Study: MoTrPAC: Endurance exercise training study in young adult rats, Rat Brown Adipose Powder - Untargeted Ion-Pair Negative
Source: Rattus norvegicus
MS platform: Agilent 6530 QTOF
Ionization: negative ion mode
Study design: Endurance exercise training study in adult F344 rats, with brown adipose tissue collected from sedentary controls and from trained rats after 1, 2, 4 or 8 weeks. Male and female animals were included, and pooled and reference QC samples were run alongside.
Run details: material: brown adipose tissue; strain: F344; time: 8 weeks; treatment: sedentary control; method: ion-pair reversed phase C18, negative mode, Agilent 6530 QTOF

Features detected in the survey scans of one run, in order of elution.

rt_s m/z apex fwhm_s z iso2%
482 450.994 2.2e3 6 - -
482 510.944 2.1e3 8 - -
483 1117.041 9.6e3 5 1 22
483 817.000 7.5e3 6 1 -
483 461.944 5.6e3 5 - -
483 459.988 5.3e3 5 1 -
483 1132.051 5.3e3 5 1 28
483 825.993 3.2e3 5 1 -
483 466.004 2.9e3 6 - -
483 376.092 2.8e3 6 - -
483 1080.583 2.6e3 4 - -
483 1092.073 2.4e3 4 - -
483 910.060 2.3e3 4 2 -
483 763.006 2.2e3 4 - -
483 1076.564 2.2e3 4 2 -
483 902.554 2.1e3 4 2 -
484 832.010 6.8e3 6 - -
484 462.961 4.9e3 4 - -
484 983.927 3.9e3 6 - -
484 78.954 2.8e3 6 - -
484 96.963 2.4e3 6 - -
487 234.976 4.1e3 25 - -
487 532.008 3.9e3 12 - -
488 525.990 3.0e3 5 - -
489 161.914 3.6e3 24 - -
491 240.926 2.1e3 17 - -
494 219.978 6.5e3 24 - -
494 306.050 2.8e3 5 - -
494 425.972 2.1e3 23 - -
495 214.182 4.8e3 24 - -
495 301.981 3.0e3 24 - -
498 243.900 3.4e3 23 - -
499 381.010 4.4e3 24 - -
500 299.007 4.6e3 25 - -
500 222.953 4.0e3 24 - -
500 356.105 3.2e3 4 - -
500 296.083 3.0e3 5 - -
500 463.011 2.4e3 18 - -
501 134.047 5.2e3 5 - -
501 305.023 2.3e3 13 - -
502 434.072 6.0e3 5 1 -
502 383.984 2.9e3 23 - -
504 225.927 7.1e3 23 - -
504 354.134 6.0e3 5 - -
504 116.929 3.0e3 13 - -
504 358.198 2.8e3 11 1 -
507 335.065 1.0e4 5 1 -
507 420.043 3.4e3 4 1 -
509 321.049 3.6e3 5 - -
510 682.128 5.8e3 5 - -
510 668.114 4.0e3 4 - -
510 680.113 3.5e3 4 - -
510 532.043 3.3e3 13 - -
510 1029.184 2.6e3 8 - -
511 510.061 6.8e3 11 - -
511 1096.102 6.5e3 8 1 41
511 450.040 5.6e3 11 - -
511 1163.103 5.6e3 10 - -
511 461.997 5.5e3 10 - -
511 509.994 5.5e3 14 1 -
511 801.082 4.7e3 14 - -
511 507.020 4.6e3 10 1 -
511 529.004 3.4e3 12 - -
511 464.973 3.2e3 9 - -
511 1027.177 2.3e3 5 1 -
511 778.093 2.2e3 10 - -
512 791.087 8.1e3 8 1 -
512 78.960 7.8e3 9 - -
512 443.987 5.7e3 7 - -
512 707.136 5.2e3 7 - -
512 737.083 4.2e3 10 1 -
512 885.624 3.9e3 7 2 -
512 896.616 3.8e3 7 2 -
512 211.002 3.6e3 12 - -
512 731.079 3.3e3 11 1 -
512 1100.116 3.3e3 10 - -
512 899.624 3.1e3 7 2 -
512 63.374 2.4e3 4 - -
512 1077.181 2.3e3 7 - -
512 1054.198 2.2e3 5 - -
513 794.059 9.8e3 10 1 12
513 1062.666 7.7e3 7 1 -
513 59.960 5.8e3 4 - -
513 1056.189 5.2e3 8 - -
513 1059.157 4.8e3 6 2 -
513 1070.150 4.6e3 7 2 -
513 1140.106 3.9e3 7 1 36
513 1081.139 3.7e3 7 1 -
513 888.632 3.7e3 7 2 -
513 666.108 3.7e3 6 - -
513 61.062 3.3e3 4 - -
513 672.125 3.1e3 6 - -
513 63.455 2.9e3 5 - -
513 59.880 2.8e3 4 - -
513 61.697 2.8e3 4 - -
513 61.618 2.8e3 5 - -
513 61.116 2.7e3 4 - -
513 360.074 2.6e3 10 - -
513 63.294 2.5e3 4 - -
513 62.334 2.4e3 4 - -
513 60.117 2.4e3 4 - -
513 61.776 2.3e3 4 - -
513 621.087 2.2e3 4 - -
513 1081.640 2.2e3 7 2 -
513 59.907 2.2e3 4 - -
513 749.039 2.1e3 7 - -
513 80.565 2.1e3 4 - -
513 62.282 2.1e3 5 - -
513 316.034 2.1e3 5 - -
514 300.107 9.4e3 7 1 -
514 368.038 8.0e3 10 1 -
514 793.045 7.1e3 8 - -
514 459.197 5.4e3 5 1 -
514 1073.155 4.5e3 8 2 -
514 88.041 4.1e3 7 - -
514 146.083 3.7e3 6 - -
514 96.970 3.4e3 8 - -
514 663.134 3.4e3 5 - -
514 376.095 2.6e3 7 - -
514 463.994 2.5e3 10 - -
514 382.043 2.3e3 6 - -
514 1084.646 2.3e3 7 - -
514 385.085 2.1e3 7 - -
515 813.073 4.2e3 11 - -
515 670.093 3.4e3 11 - -
515 1162.089 2.9e3 9 - -
515 316.073 2.8e3 5 - -
515 1164.104 2.7e3 9 - -
515 274.024 2.3e3 8 - -
515 453.016 2.3e3 13 - -
515 1184.070 2.1e3 10 1 -
516 325.108 8.4e3 6 1 -
516 1169.123 5.3e3 11 1 -
516 526.027 4.5e3 11 1 -
516 815.027 3.5e3 11 - -
516 722.195 2.8e3 5 - -
517 513.037 6.8e3 13 1 -
517 885.055 4.8e3 8 1 -
517 438.127 4.3e3 7 - -
517 816.044 3.7e3 11 1 -
517 1011.310 3.1e3 10 1 -
517 535.019 2.6e3 9 - -
518 516.011 1.0e4 20 - -
518 656.176 8.8e3 5 1 -
518 879.039 3.6e3 14 1 -
518 970.034 2.6e3 8 1 -
518 964.017 2.4e3 7 - -
519 410.044 9.2e3 4 - -
519 678.158 2.8e3 5 - -
519 530.959 2.5e3 13 - -
520 394.091 9.4e3 6 - -
520 391.116 2.2e3 5 - -
520 115.921 2.1e3 26 - -
521 130.944 4.9e3 22 - -
521 600.989 4.2e3 16 1 -
521 594.972 2.3e3 23 - -
522 855.226 3.9e3 6 1 -
522 685.966 2.8e3 13 1 -
522 132.924 2.6e3 11 - -
523 299.006 4.3e3 25 - -
525 217.003 8.8e3 22 - -
525 219.978 4.8e3 25 - -
525 381.010 3.9e3 20 - -
526 222.953 3.0e3 26 - -
527 330.061 2.3e3 5 - -
529 383.984 2.1e3 23 - -
530 225.927 4.7e3 24 - -
530 143.992 3.8e3 25 - -
531 390.134 2.3e3 5 - -
532 571.854 2.5e3 13 - -
535 141.017 3.9e3 24 - -
537 161.914 4.7e3 23 - -
539 413.023 2.8e3 4 - -
540 582.191 7.6e3 6 1 -
540 981.191 3.2e3 12 - -
542 940.199 4.5e3 5 - -
542 1101.744 2.3e3 8 - -
542 1002.171 2.2e3 13 - -
542 962.185 2.2e3 4 - -
543 305.070 6.6e3 6 2 -
543 844.360 2.8e3 10 1 -
543 671.076 2.7e3 10 - -
543 652.172 2.5e3 6 - -
543 607.115 2.3e3 6 - -
543 928.713 2.1e3 7 2 -
544 306.076 2.5e3 8 - -
544 1090.755 2.4e3 6 2 -
544 731.101 2.2e3 11 - -
544 482.103 2.1e3 6 - -
545 667.065 7.1e3 9 1 55
545 651.094 3.0e3 10 - -
546 980.189 5.0e3 12 - -
546 650.098 4.2e3 11 - -
546 740.086 3.4e3 12 - -
546 773.197 3.2e3 7 1 -
546 1195.287 2.4e3 5 - -
548 1007.241 9.9e3 6 1 26
548 1166.275 5.5e3 6 1 54
548 1188.258 5.1e3 5 1 30
548 1029.223 5.0e3 5 1 25
548 417.070 3.6e3 6 - -
548 734.067 2.4e3 13 - -
548 247.057 2.1e3 7 - -
548 683.109 2.1e3 6 - -
549 485.102 7.5e3 6 1 -
549 576.105 6.5e3 7 1 16
549 762.068 2.1e3 13 - -
550 625.161 3.3e3 7 - -
550 397.036 3.0e3 4 - -
550 279.010 3.0e3 5 - -
550 272.994 2.1e3 5 - -
551 201.997 4.1e3 5 - -
551 214.987 4.0e3 6 - -
551 221.005 2.9e3 6 - -
551 223.978 2.7e3 6 - -
551 342.006 2.2e3 6 - -
551 217.963 2.2e3 6 - -
552 338.067 5.0e3 6 1 -
554 629.135 1.0e4 6 1 -
554 536.069 7.0e3 7 1 -
554 844.161 6.9e3 7 1 -
554 564.064 5.7e3 7 - -
554 1055.197 5.3e3 6 1 -
554 557.092 5.0e3 7 - -
554 676.064 4.1e3 7 1 -
554 1033.216 4.0e3 6 1 -
554 289.996 3.6e3 5 - -
554 1076.155 3.3e3 4 - -
554 295.006 2.7e3 8 - -
555 654.082 8.0e3 5 - -
555 443.047 7.4e3 5 - -
555 843.135 6.4e3 4 - -
555 865.117 5.2e3 5 - -
555 528.024 4.8e3 5 - -
555 718.148 4.5e3 6 1 -
555 866.143 3.8e3 7 1 -
555 163.937 3.8e3 7 - -
555 501.032 3.1e3 4 - -
555 181.947 2.8e3 6 - -
555 887.099 2.4e3 5 - -
555 768.128 2.3e3 6 - -
555 1098.136 2.1e3 4 - -
556 399.046 5.0e3 5 - -
556 96.970 3.9e3 6 - -
556 641.154 3.3e3 7 1 -
557 1057.195 2.5e3 7 1 -
557 1035.212 2.1e3 5 - -
558 1051.948 7.2e3 4 1 -
558 846.157 6.8e3 5 1 -
558 824.178 5.2e3 9 1 -
558 404.149 2.4e3 5 - -
559 635.122 6.9e3 6 1 -
559 720.099 4.4e3 5 - -
559 783.094 4.2e3 5 1 -
559 143.992 3.0e3 8 - -
559 805.076 2.9e3 6 - -
559 161.914 2.2e3 12 - -
560 626.052 3.6e3 6 1 -
561 665.099 8.4e3 5 1 28
561 672.007 7.7e3 6 1 -
561 689.048 4.5e3 5 1 -
561 1179.195 3.8e3 5 1 -
561 665.992 3.0e3 7 - -
561 687.081 2.2e3 4 - -
562 1153.084 6.0e3 5 1 22
562 622.069 5.1e3 5 1 10
562 1170.123 4.1e3 5 1 -
562 1175.066 2.9e3 6 - -
562 1192.105 2.8e3 5 - -
562 756.986 2.5e3 7 - -
562 1177.198 2.2e3 7 1 -
563 1131.102 9.0e3 5 1 18
563 133.015 3.0e3 6 - -
563 650.029 2.9e3 9 1 -
564 710.060 4.3e3 8 1 -
564 704.042 4.3e3 7 1 -
564 1010.076 2.9e3 5 - -
564 625.048 2.6e3 4 - -
565 707.016 8.6e3 8 1 14
565 706.000 5.2e3 6 - -
565 953.137 4.0e3 6 - -
565 644.030 3.7e3 7 1 16
565 726.030 3.4e3 7 - -
565 791.995 3.3e3 8 - -
565 839.093 2.7e3 9 1 -
566 798.012 8.1e3 9 1 -
566 882.990 3.5e3 8 1 23
566 1142.118 3.4e3 5 1 -
567 993.113 5.5e3 5 1 -
567 614.131 4.8e3 5 - -
567 1015.097 3.8e3 5 1 -
567 975.119 2.8e3 10 1 -
567 1164.100 2.6e3 5 1 -
567 524.112 2.4e3 5 - -
567 924.266 2.4e3 9 1 -
567 729.003 2.2e3 8 - -
567 876.971 2.1e3 9 - -
568 586.095 2.2e3 5 - -
568 620.016 2.1e3 5 - -
569 174.041 5.7e3 4 - -
569 408.015 5.5e3 5 - -
569 259.019 3.8e3 6 - -
569 663.086 2.8e3 5 - -
570 143.992 2.9e3 17 - -
571 272.089 6.2e3 5 - -
571 354.044 5.4e3 9 1 18
571 698.122 3.9e3 6 - -
571 431.034 2.6e3 14 - -
572 610.058 2.8e3 5 - -
573 673.053 6.3e3 6 1 13
573 695.036 3.0e3 7 - -
573 219.978 2.7e3 22 - -
574 467.091 6.9e3 5 1 -
574 217.004 5.2e3 25 1 -
574 489.073 2.1e3 5 - -
575 640.069 3.2e3 6 1 14
575 193.172 2.2e3 31 - -
576 161.914 4.3e3 11 - -
576 225.927 3.5e3 16 - -
576 703.064 3.1e3 5 - -
576 299.007 2.5e3 27 - -
576 486.876 2.2e3 10 - -
577 749.190 5.2e3 5 1 20
577 404.150 4.8e3 6 1 -
577 402.010 2.7e3 6 - -
577 381.009 2.2e3 16 - -
578 876.255 2.3e3 7 - -
579 750.001 7.5e3 7 1 -
579 659.009 4.9e3 6 1 -
579 1183.082 4.4e3 5 1 -
579 834.979 3.8e3 8 1 -
579 743.985 2.7e3 5 - -
579 656.033 2.7e3 6 - -
579 905.128 2.4e3 7 1 -
579 662.049 2.4e3 4 - -
580 682.128 5.2e3 13 1 13
580 382.100 2.7e3 5 - -
580 1155.083 2.7e3 5 1 -
580 1177.066 2.3e3 5 1 -
581 590.091 9.5e3 8 1 -
581 810.050 8.0e3 5 1 -
581 687.051 3.2e3 5 1 -
581 228.997 3.1e3 5 - -
581 832.032 3.1e3 6 - -
581 207.015 3.0e3 7 - -
581 157.012 2.8e3 5 - -
581 135.030 2.8e3 5 - -
581 306.940 2.2e3 4 - -
582 1001.087 4.1e3 5 1 -
582 1023.071 3.1e3 5 1 -
583 160.044 7.9e3 4 1 -
583 245.022 5.9e3 5 1 -
583 962.065 5.0e3 5 1 -
583 115.004 4.1e3 4 - -
583 424.978 3.9e3 5 - -
583 242.048 2.6e3 4 - -
584 487.974 6.9e3 5 - -
584 509.957 3.9e3 5 - -
584 678.097 3.0e3 7 - -
584 526.995 2.4e3 6 - -
586 59.015 7.2e3 13 - -
586 137.039 4.7e3 5 - -
586 369.277 4.3e3 8 1 -
586 130.945 3.2e3 9 - -
586 222.015 3.2e3 4 - -
586 119.036 3.0e3 7 - -
586 1146.068 2.5e3 4 1 -
586 375.226 2.4e3 9 - -
587 849.028 5.0e3 4 1 -
587 939.065 2.1e3 4 - -
588 195.994 3.0e3 5 - -
588 457.014 2.1e3 4 - -
589 959.984 8.2e3 4 - -
589 938.003 6.2e3 4 1 -
589 455.057 3.8e3 5 - -
590 194.929 8.0e3 5 - -
591 882.034 8.6e3 5 1 -
591 696.145 7.0e3 12 1 -
591 904.017 5.7e3 4 1 26
591 925.998 2.2e3 5 - -
592 806.050 7.4e3 5 1 21
592 765.061 4.3e3 6 - -
592 891.024 3.3e3 4 - -
592 424.125 3.1e3 6 1 -
592 768.104 3.0e3 6 - -
592 800.036 2.9e3 5 1 -
592 1011.180 2.1e3 5 1 -
593 662.102 5.2e3 7 1 -
593 540.054 4.1e3 6 - -
593 856.056 3.7e3 7 1 -
593 749.095 3.6e3 6 1 -
593 725.097 3.5e3 7 1 -
593 1004.112 2.4e3 5 1 -
594 338.989 4.5e3 6 - -
594 1026.096 2.9e3 5 - -
594 1169.096 2.2e3 7 - -
595 1135.111 8.9e3 5 1 14
595 523.990 5.5e3 7 - -
595 1157.093 3.6e3 5 1 -
595 545.975 2.8e3 5 - -
